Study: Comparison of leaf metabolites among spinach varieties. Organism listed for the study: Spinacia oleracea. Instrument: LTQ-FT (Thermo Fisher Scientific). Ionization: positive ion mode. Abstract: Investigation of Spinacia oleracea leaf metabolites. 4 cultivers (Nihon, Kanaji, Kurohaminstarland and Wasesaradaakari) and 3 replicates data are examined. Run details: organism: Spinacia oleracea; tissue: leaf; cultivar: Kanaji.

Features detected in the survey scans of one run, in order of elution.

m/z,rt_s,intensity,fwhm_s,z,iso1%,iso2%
799.440,3138,1.2e4,12,-,-,-
470.357,3138,7.4e3,23,-,-,-
873.538,3138,5.6e3,59,-,-,-
585.431,3139,1.6e4,10,-,-,-
1124.618,3139,1.0e4,135,-,-,-
759.590,3139,4.3e3,15,-,-,-
377.032,3139,4.1e3,23,-,-,-
235.165,3141,1.2e4,8,-,-,-
584.422,3141,1.1e4,17,-,-,-
304.645,3143,4.2e3,34,-,-,-
359.752,3146,6.4e3,14,-,-,-
607.254,3148,3.4e4,16,1,40,-
280.248,3150,7.6e3,25,-,-,-
435.780,3151,5.5e3,32,-,-,-
1103.701,3151,5.1e3,19,-,-,-
380.038,3153,6.8e3,18,-,-,-
1121.640,3155,9.5e3,58,-,-,-
188.020,3155,9.1e3,26,-,-,-
117.590,3155,5.4e3,14,-,-,-
609.264,3157,1.9e4,35,1,34,-
874.583,3157,1.3e4,99,-,-,-
871.613,3157,1.1e4,127,-,-,-
780.551,3157,7.3e3,43,-,-,-
873.601,3157,5.4e3,19,-,-,-
783.465,3158,1.1e4,7,-,-,-
235.165,3158,1.1e4,36,-,-,-
799.438,3158,7.7e3,11,-,-,-
609.310,3158,2.7e3,13,-,-,-
1106.669,3162,1.2e4,23,-,-,-
1101.720,3162,1.2e4,34,-,-,-
718.597,3162,8.5e3,25,-,-,-
1219.775,3162,7.0e3,20,-,-,-
380.023,3164,7.1e3,22,-,-,-
188.019,3166,1.2e4,29,-,-,-
811.919,3166,9.7e3,69,-,-,-
435.796,3166,4.2e3,28,-,-,-
377.033,3167,5.0e3,37,-,-,-
236.186,3167,4.4e3,9,-,-,-
601.425,3169,7.5e3,15,-,-,-
984.353,3171,1.0e4,24,-,-,-
872.616,3171,7.9e3,54,-,-,-
810.398,3171,7.4e3,14,-,-,-
871.531,3173,3.1e4,96,-,-,-
235.182,3175,2.4e4,11,-,-,-
871.593,3176,2.3e4,20,-,-,-
1120.728,3176,6.6e3,38,-,-,-
1122.644,3176,5.8e3,16,-,-,-
872.534,3178,1.9e4,85,-,-,-
380.042,3178,3.8e3,12,-,-,-
435.788,3180,9.3e3,89,-,-,-
984.854,3180,6.0e3,16,-,-,-
684.079,3182,4.7e3,7,-,-,-
189.018,3183,6.2e3,12,-,-,-
610.268,3183,4.1e3,18,-,-,-
402.811,3187,8.8e3,25,-,-,-
639.402,3188,2.2e4,28,-,-,-
655.376,3188,1.3e4,28,-,-,-
1495.697,3188,1.1e4,77,-,-,-
607.274,3188,1.0e4,18,-,-,-
188.020,3188,9.0e3,24,-,-,-
618.405,3188,7.2e3,16,-,-,-
1218.773,3188,5.3e3,18,-,-,-
758.586,3190,3.7e3,16,-,-,-
188.020,3190,3.6e3,21,-,-,-
299.700,3191,8.8e3,11,-,-,-
117.590,3191,4.4e3,21,-,-,-
600.422,3193,2.7e4,8,-,-,-
299.705,3193,2.5e4,15,2,40,-
376.042,3193,2.1e4,16,-,-,-
1225.693,3193,1.3e4,21,-,-,-
1358.800,3193,8.2e3,16,-,-,-
299.710,3193,7.3e3,13,-,-,-
587.467,3195,2.0e4,16,-,-,-
617.401,3195,1.4e4,13,-,-,-
640.405,3195,1.2e4,10,-,-,-
749.520,3196,1.5e4,21,-,-,-
772.506,3196,1.0e4,26,-,-,-
299.708,3196,9.3e3,31,-,-,-
599.438,3196,7.9e3,11,-,-,-
599.373,3196,7.8e3,8,-,-,-
394.237,3196,7.2e3,15,-,-,-
235.165,3198,1.2e4,28,-,-,-
612.208,3198,5.8e3,50,-,-,-
871.496,3198,5.8e3,36,-,-,-
189.018,3198,5.1e3,21,-,-,-
608.267,3198,4.5e3,16,-,-,-
249.181,3200,1.5e4,15,-,-,-
766.514,3200,8.2e3,25,-,-,-
378.066,3200,4.3e3,13,-,-,-
780.563,3201,3.5e4,26,1,55,-
787.476,3201,2.5e4,31,1,48,-
715.527,3201,6.2e3,20,-,-,-
455.399,3203,7.3e3,15,-,-,-
768.494,3203,6.5e3,12,-,-,-
1357.795,3205,8.2e3,23,-,-,-
380.038,3205,5.7e3,20,-,-,-
599.452,3205,3.4e3,11,-,-,-
771.502,3206,2.6e4,29,-,-,-
872.598,3206,1.2e4,13,-,-,-
435.777,3206,6.0e3,45,-,-,-
